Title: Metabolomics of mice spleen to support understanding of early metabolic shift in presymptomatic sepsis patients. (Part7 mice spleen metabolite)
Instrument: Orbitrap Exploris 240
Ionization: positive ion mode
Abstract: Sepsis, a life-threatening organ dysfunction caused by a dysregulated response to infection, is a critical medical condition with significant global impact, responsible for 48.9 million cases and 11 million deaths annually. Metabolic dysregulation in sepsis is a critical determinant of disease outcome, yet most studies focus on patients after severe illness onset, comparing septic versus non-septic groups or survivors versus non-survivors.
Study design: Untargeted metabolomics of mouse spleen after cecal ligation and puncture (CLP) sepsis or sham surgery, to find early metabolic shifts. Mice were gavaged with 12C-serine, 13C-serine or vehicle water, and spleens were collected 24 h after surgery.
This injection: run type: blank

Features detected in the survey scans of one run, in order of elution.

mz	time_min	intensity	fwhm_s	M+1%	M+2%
455.288	11.42	6.3e4	5	-	-
791.593	11.42	5.8e4	5	-	-
470.812	11.43	7.2e4	6	-	-
153.127	11.43	6.8e4	42	-	-
187.133	11.43	6.6e4	12	-	-
747.567	11.44	1.6e5	7	-	-
285.298	11.44	8.2e4	31	-	-
313.310	11.44	6.6e4	14	-	-
354.270	11.44	6.2e4	5	-	-
88.087	11.44	5.6e4	6	-	-
300.290	11.45	8.9e4	7	-	-
477.301	11.45	8.5e4	26	-	-
184.133	11.45	7.7e4	16	-	-
174.962	11.45	7.3e4	13	-	-
230.890	11.45	6.7e4	13	-	-
207.174	11.45	6.3e4	9	-	-
632.277	11.45	6.1e4	4	-	-
548.452	11.46	2.0e5	29	-	-
703.540	11.46	1.8e5	8	-	-
197.154	11.46	8.2e4	23	-	-
587.868	11.46	5.8e4	5	-	-
218.211	11.46	5.7e4	6	-	-
397.272	11.46	5.5e4	7	-	-
193.122	11.47	8.1e4	15	-	-
528.768	11.47	7.0e4	28	-	-
103.050	11.47	6.8e4	7	-	-
253.946	11.47	6.4e4	7	-	-
380.301	11.47	6.1e4	4	-	-
229.143	11.47	6.0e4	5	-	-
202.144	11.47	5.5e4	5	-	-
469.295	11.48	5.3e4	5	-	-
672.411	11.48	5.2e4	7	-	-
193.970	11.49	7.2e4	14	-	-
154.123	11.49	6.5e4	16	-	-
664.662	11.49	6.1e4	4	-	-
158.118	11.49	5.9e4	13	-	-
88.039	11.49	5.5e4	8	-	-
213.160	11.50	7.8e4	84	-	-
131.070	11.50	7.5e4	11	-	-
197.117	11.50	7.0e4	8	-	-
272.258	11.50	6.5e4	3	-	-
196.126	11.50	6.3e4	4	-	-
287.269	11.50	6.1e4	8	-	-
503.799	11.50	5.9e4	6	-	-
73.067	11.52	1.1e5	12	-	-
86.060	11.52	8.9e4	24	-	-
111.080	11.52	7.0e4	14	-	-
84.044	11.52	6.9e4	12	-	-
230.183	11.52	6.6e4	9	-	-
130.123	11.52	5.7e4	4	-	-
193.159	11.52	5.2e4	7	-	-
150.112	11.53	6.7e4	12	-	-
148.097	11.53	5.8e4	24	-	-
220.935	11.53	5.4e4	7	-	-
185.154	11.53	5.4e4	6	-	-
619.527	11.54	7.9e4	12	-	-
617.384	11.54	6.9e4	21	-	-
172.170	11.54	6.3e4	16	-	-
415.211	11.54	6.3e4	22	-	-
533.340	11.54	5.5e4	5	-	-
513.415	11.55	1.8e5	22	39	-
554.409	11.55	1.7e5	24	-	-
470.351	11.55	8.9e4	5	-	-
319.284	11.55	8.1e4	3	-	-
477.301	11.55	7.9e4	6	-	-
423.275	11.55	6.5e4	5	-	-
549.455	11.56	1.1e5	22	-	-
538.539	11.56	7.2e4	12	-	-
608.386	11.56	6.8e4	3	-	-
624.236	11.57	8.2e4	21	-	-
517.778	11.57	8.1e4	34	-	-
237.185	11.57	7.6e4	58	-	-
543.842	11.57	7.3e4	8	-	-
760.463	11.57	6.4e4	7	-	-
472.780	11.57	6.4e4	13	-	-
148.973	11.57	6.2e4	5	-	-
658.589	11.57	6.2e4	9	-	-
496.421	11.57	6.0e4	9	-	-
114.055	11.57	5.7e4	7	-	-
518.812	11.58	8.0e4	84	-	-
267.231	11.58	6.9e4	5	-	-
70.073	11.58	6.6e4	27	-	-
326.147	11.58	6.4e4	14	-	-
257.247	11.58	5.9e4	4	-	-
431.777	11.58	5.8e4	8	-	-
183.174	11.59	6.8e4	10	-	-
295.225	11.59	6.7e4	4	-	-
155.047	11.59	5.9e4	4	-	-
469.329	11.60	8.9e4	47	-	-
135.117	11.60	8.5e4	71	-	-
103.050	11.60	8.1e4	43	-	-
336.326	11.60	7.7e4	40	-	-
440.869	11.60	6.8e4	7	-	-
207.159	11.60	6.8e4	7	-	-
215.126	11.60	6.1e4	11	-	-
244.227	11.61	6.5e4	9	-	-
200.165	11.61	5.3e4	11	-	-
279.232	11.63	8.6e4	62	-	-
483.408	11.64	2.1e5	9	-	-
371.363	11.65	2.6e5	6	-	-
272.258	11.65	2.0e5	7	-	-
237.221	11.65	1.5e5	6	-	-
426.324	11.65	9.7e4	14	-	-
343.296	11.65	7.8e4	7	-	-
595.372	11.65	7.7e4	5	-	-
365.303	11.65	7.1e4	11	-	-
199.133	11.65	7.1e4	30	-	-
142.123	11.65	6.0e4	6	-	-
89.964	11.65	5.8e4	7	-	-
790.589	11.66	1.3e5	13	-	-
277.214	11.66	1.3e5	6	-	-
253.946	11.66	6.7e4	5	-	-
288.290	11.66	6.5e4	12	-	-
404.312	11.67	9.6e4	5	-	-
507.794	11.67	9.4e4	74	-	-
444.405	11.67	9.2e4	32	-	-
131.070	11.67	8.3e4	7	-	-
199.126	11.67	8.2e4	23	-	-
445.288	11.67	6.5e4	6	-	-
423.275	11.67	6.3e4	4	-	-
73.969	11.67	5.5e4	3	-	-
103.075	11.68	7.3e4	8	-	-
491.309	11.68	7.1e4	14	-	-
337.235	11.68	7.0e4	3	-	-
267.158	11.68	6.0e4	4	-	-
393.298	11.69	2.8e5	12	-	-
427.378	11.69	2.4e5	37	30	-
449.360	11.69	1.1e5	36	-	-
538.539	11.69	8.0e4	31	-	-
187.133	11.69	6.5e4	7	-	-
285.206	11.69	5.3e4	5	-	-
746.562	11.70	2.7e5	7	38	-
143.070	11.70	8.1e4	42	-	-
88.022	11.70	7.6e4	27	-	-
245.051	11.70	7.4e4	3	-	-
130.123	11.70	5.6e4	8	-	-
422.311	11.70	5.5e4	10	-	-
129.091	11.71	7.9e4	5	-	-
632.277	11.71	6.5e4	12	-	-
181.987	11.72	6.8e4	7	-	-
496.421	11.72	6.2e4	4	-	-
168.102	11.72	5.9e4	11	-	-
340.358	11.74	2.0e5	27	-	-
609.380	11.74	7.3e4	9	-	-
702.536	11.75	4.1e5	7	-	-
371.101	11.75	3.2e5	5	31	22
270.316	11.75	1.2e5	6	-	-
402.358	11.75	1.2e5	22	-	-
388.342	11.75	1.0e5	8	-	-
448.350	11.75	8.4e4	8	-	-
253.143	11.75	7.5e4	31	-	-
684.203	11.75	7.3e4	6	-	-
308.280	11.75	7.3e4	5	-	-
144.102	11.75	7.2e4	12	-	-
394.301	11.75	6.9e4	5	-	-
85.101	11.75	6.8e4	28	-	-
653.406	11.75	6.4e4	7	-	-
537.149	11.76	1.1e5	3	-	-
163.075	11.76	8.7e4	16	-	-
106.086	11.76	7.2e4	26	-	-
241.180	11.76	7.2e4	14	-	-
119.086	11.76	6.3e4	16	-	-
700.427	11.76	6.1e4	7	-	-
257.247	11.76	5.7e4	7	-	-
73.969	11.76	5.4e4	5	-	-
113.096	11.77	7.3e4	51	-	-
249.206	11.78	9.0e4	83	-	-
198.185	11.78	8.7e4	37	-	-
543.842	11.78	8.3e4	10	-	-
139.075	11.78	7.4e4	40	-	-
237.185	11.78	6.4e4	6	-	-
193.970	11.78	5.2e4	3	-	-
158.118	11.78	5.1e4	7	-	-
311.164	11.79	1.0e5	5	-	-
139.112	11.79	8.7e4	195	-	-
187.096	11.79	8.3e4	7	-	-
97.101	11.79	7.6e4	18	-	-
230.183	11.80	6.7e4	7	-	-
521.829	11.81	8.5e4	16	-	-
619.527	11.81	8.1e4	4	-	-
774.558	11.81	7.7e4	6	-	-
269.211	11.81	7.3e4	25	-	-
320.920	11.81	6.5e4	9	-	-
369.384	11.82	2.3e5	7	-	-
565.855	11.82	9.4e4	43	-	-
70.073	11.82	7.6e4	9	-	-
380.337	11.82	7.4e4	23	-	-
331.889	11.82	6.0e4	8	-	-
730.531	11.84	1.4e5	7	-	-
291.195	11.84	9.1e4	68	-	-
150.113	11.84	6.1e4	7	-	-
271.206	11.86	1.0e5	14	-	-
624.236	11.86	8.5e4	57	-	-
313.310	11.86	7.1e4	8	-	-
127.075	11.87	8.1e4	20	-	-
244.227	11.87	6.2e4	5	-	-
246.178	11.87	6.2e4	4	-	-
196.126	11.88	6.9e4	26	-	-
141.001	11.88	4.9e4	7	-	-
653.406	11.89	7.1e4	8	-	-
267.268	11.89	6.5e4	7	-	-
156.102	11.89	5.8e4	11	-	-
253.180	11.90	8.3e4	31	-	-
153.127	11.90	6.4e4	5	-	-
335.279	11.90	5.8e4	8	-	-
527.435	11.91	2.5e5	7	-	-
686.505	11.91	1.7e5	9	45	-
152.969	11.91	7.3e4	8	-	-
135.969	11.91	6.5e4	13	-	-
377.229	11.92	2.1e5	5	-	-
535.335	11.92	1.1e5	79	-	-
359.243	11.92	6.6e4	11	-	-
540.448	11.92	5.5e4	7	-	-
348.275	11.93	1.2e5	6	-	-
142.123	11.93	6.2e4	8	-	-
187.096	11.93	5.7e4	11	-	-
270.279	11.94	1.6e5	5	-	-
529.333	11.94	8.0e4	5	-	-
471.796	11.94	7.9e4	55	-	-
114.055	11.94	7.2e4	27	-	-
135.102	11.94	7.0e4	8	-	-
470.812	11.94	7.0e4	42	-	-
303.253	11.94	6.4e4	5	-	-
177.956	11.94	6.2e4	9	-	-
313.178	11.94	5.8e4	10	-	-
288.290	11.95	5.8e4	5	-	-
257.247	11.95	5.6e4	6	-	-
528.768	11.96	6.8e4	11	-	-
670.233	11.96	6.6e4	16	-	-
89.964	11.96	6.0e4	14	-	-
202.144	11.96	5.9e4	5	-	-
496.421	11.96	5.5e4	5	-	-
388.394	11.98	2.2e5	9	-	-
331.889	11.98	8.1e4	18	-	-
716.436	11.98	7.3e4	10	-	-
143.107	11.98	6.2e4	8	-	-
185.154	11.98	6.1e4	13	-	-
522.753	11.98	6.0e4	5	-	-
268.227	11.98	5.9e4	11	-	-
300.290	11.99	3.9e5	6	20	-
642.479	11.99	2.5e5	9	35	-
394.353	11.99	2.4e5	17	-	-
190.988	11.99	7.6e4	35	-	-
489.314	11.99	7.4e4	5	-	-
183.174	11.99	7.1e4	39	-	-
187.133	11.99	6.5e4	9	-	-
377.326	12.00	1.3e5	9	-	-
200.165	12.00	8.6e4	8	-	-
477.301	12.00	8.1e4	11	-	-
322.272	12.00	7.6e4	5	-	-
287.269	12.00	7.4e4	22	-	-
207.159	12.00	7.3e4	19	-	-
225.185	12.00	5.9e4	9	-	-
155.118	12.01	6.8e4	4	-	-
502.839	12.01	5.9e4	5	-	-
598.452	12.02	2.5e5	9	40	-
389.397	12.02	7.2e4	5	-	-
632.277	12.02	6.8e4	9	-	-
533.280	12.03	1.9e5	7	-	-
303.289	12.03	6.1e4	7	-	-
133.960	12.03	5.9e4	7	-	-
215.070	12.03	5.2e4	3	-	-
88.087	12.04	7.6e4	5	-	-
446.802	12.04	6.3e4	7	-	-
804.489	12.04	5.7e4	4	-	-
148.097	12.05	6.6e4	7	-	-
658.589	12.05	6.4e4	11	-	-
481.891	12.05	6.3e4	3	-	-
511.327	12.05	6.2e4	6	-	-
595.372	12.06	8.5e4	16	-	-
177.956	12.06	6.1e4	9	-	-
152.107	12.06	5.4e4	6	-	-
193.970	12.07	7.8e4	9	-	-
172.170	12.07	7.6e4	27	-	-
129.048	12.07	6.2e4	15	-	-
229.143	12.07	5.9e4	9	-	-
522.753	12.07	5.1e4	4	-	-
513.322	12.08	8.0e4	5	-	-
152.969	12.08	7.1e4	5	-	-
245.051	12.08	6.9e4	16	-	-
469.329	12.08	5.7e4	7	-	-
554.429	12.10	2.8e5	8	34	-
746.563	12.10	1.1e5	5	-	-
537.463	12.10	7.4e4	9	-	-
361.222	12.10	7.3e4	16	-	-
197.117	12.10	6.2e4	16	-	-
225.110	12.10	6.0e4	6	-	-
672.411	12.10	4.9e4	7	-	-
282.204	12.11	5.5e4	6	-	-
125.107	12.11	5.5e4	8	-	-
296.899	12.12	9.2e4	210	-	-
97.101	12.12	6.9e4	27	-	-
587.868	12.12	6.7e4	23	-	-
253.946	12.12	6.3e4	7	-	-
532.710	12.12	5.9e4	7	-	-
158.962	12.12	5.8e4	4	-	-
246.178	12.12	5.2e4	5	-	-
388.342	12.13	1.6e5	7	-	-
491.309	12.13	9.1e4	24	-	-
174.962	12.13	7.4e4	42	-	-
202.144	12.13	5.8e4	7	-	-
285.206	12.13	5.7e4	6	-	-
268.227	12.13	5.5e4	7	-	-
655.335	12.13	5.5e4	7	-	-
328.012	12.13	5.4e4	7	-	-
702.537	12.14	1.5e5	7	-	-
647.559	12.14	5.7e4	6	-	-
510.400	12.15	2.8e5	10	-	-
285.298	12.15	8.2e4	42	-	-
197.154	12.15	8.2e4	34	-	-
551.345	12.15	7.0e4	16	-	-
489.314	12.15	6.0e4	5	-	-
225.185	12.15	5.4e4	7	-	-
221.154	12.15	5.3e4	7	-	-
422.311	12.16	7.1e4	6	-	-
431.778	12.16	6.7e4	16	-	-
601.374	12.16	6.7e4	3	-	-
337.932	12.16	6.0e4	11	-	-
132.102	12.16	5.9e4	9	-	-
88.022	12.17	6.9e4	32	-	-
185.154	12.17	6.4e4	5	-	-
347.125	12.17	6.1e4	7	-	-
230.183	12.18	6.8e4	20	-	-
658.510	12.20	2.0e5	7	34	-
474.415	12.20	1.1e5	32	-	-
511.403	12.20	8.6e4	7	-	-
730.531	12.20	8.4e4	6	-	-
187.133	12.20	7.4e4	11	-	-
127.075	12.20	7.4e4	12	-	-
359.243	12.20	7.3e4	43	-	-
70.073	12.20	7.3e4	31	-	-
481.890	12.20	6.9e4	7	-	-
220.935	12.20	5.9e4	10	-	-
320.920	12.20	5.9e4	5	-	-
233.175	12.20	5.8e4	20	-	-
529.332	12.20	5.5e4	5	-	-
466.374	12.21	1.7e5	11	-	-
267.230	12.21	9.3e4	20	-	-
127.112	12.21	8.0e4	22	-	-
243.195	12.21	7.8e4	48	-	-
246.178	12.21	7.3e4	3	-	-
343.296	12.21	6.6e4	18	-	-
88.039	12.21	6.1e4	11	-	-
502.840	12.21	6.0e4	5	-	-
103.075	12.21	6.0e4	3	-	-
446.802	12.21	5.5e4	11	-	-
614.484	12.22	2.2e5	7	32	-
760.463	12.22	7.4e4	13	-	-
168.102	12.22	6.3e4	12	-	-
158.118	12.22	5.6e4	9	-	-
313.310	12.22	5.5e4	5	-	-
344.316	12.23	1.5e5	6	-	-
67.054	12.23	6.6e4	13	-	-
269.211	12.24	6.8e4	46	-	-
326.147	12.24	6.1e4	6	-	-
686.504	12.25	1.5e5	7	-	-
337.272	12.25	1.1e5	11	-	-
131.070	12.25	7.4e4	113	-	-
200.164	12.25	6.1e4	9	-	-
265.253	12.25	5.1e4	5	-	-
297.279	12.26	1.8e5	7	-	-
150.113	12.26	7.4e4	7	-	-
207.174	12.26	6.5e4	4	-	-
192.008	12.26	6.4e4	9	-	-
155.047	12.26	5.9e4	5	-	-
684.296	12.26	5.8e4	5	-	-
384.838	12.26	5.7e4	7	-	-
355.288	12.26	5.0e4	8	-	-
556.441	12.27	6.2e4	11	-	-
570.458	12.28	2.7e5	7	29	-
402.358	12.28	8.8e4	13	-	-
197.117	12.28	7.2e4	24	-	-
528.768	12.28	7.0e4	41	-	-
495.224	12.28	6.8e4	11	-	-
448.350	12.28	6.3e4	15	-	-
471.796	12.29	7.9e4	26	-	-
297.242	12.29	6.5e4	5	-	-
177.956	12.29	6.1e4	8	-	-
483.816	12.29	5.9e4	7	-	-
287.269	12.29	5.4e4	7	-	-
479.371	12.31	3.3e5	33	-	-
422.348	12.31	1.0e5	16	-	-
361.222	12.31	7.2e4	11	-	-
103.075	12.31	6.8e4	3	-	-
73.969	12.31	6.1e4	8	-	-
526.431	12.32	3.0e5	9	31	-
642.479	12.32	1.9e5	7	38	-
538.539	12.32	7.9e4	6	-	-
440.382	12.32	7.6e4	18	-	-
237.185	12.32	7.1e4	39	-	-
684.203	12.32	6.5e4	20	-	-
318.264	12.32	6.4e4	6	-	-
601.374	12.32	5.9e4	7	-	-
209.190	12.33	8.7e4	75	-	-
287.258	12.33	7.4e4	9	-	-
632.277	12.33	6.1e4	8	-	-
631.392	12.34	8.1e4	8	-	-
489.315	12.34	5.4e4	3	-	-
309.240	12.35	9.9e4	20	-	-
143.070	12.35	9.1e4	47	-	-
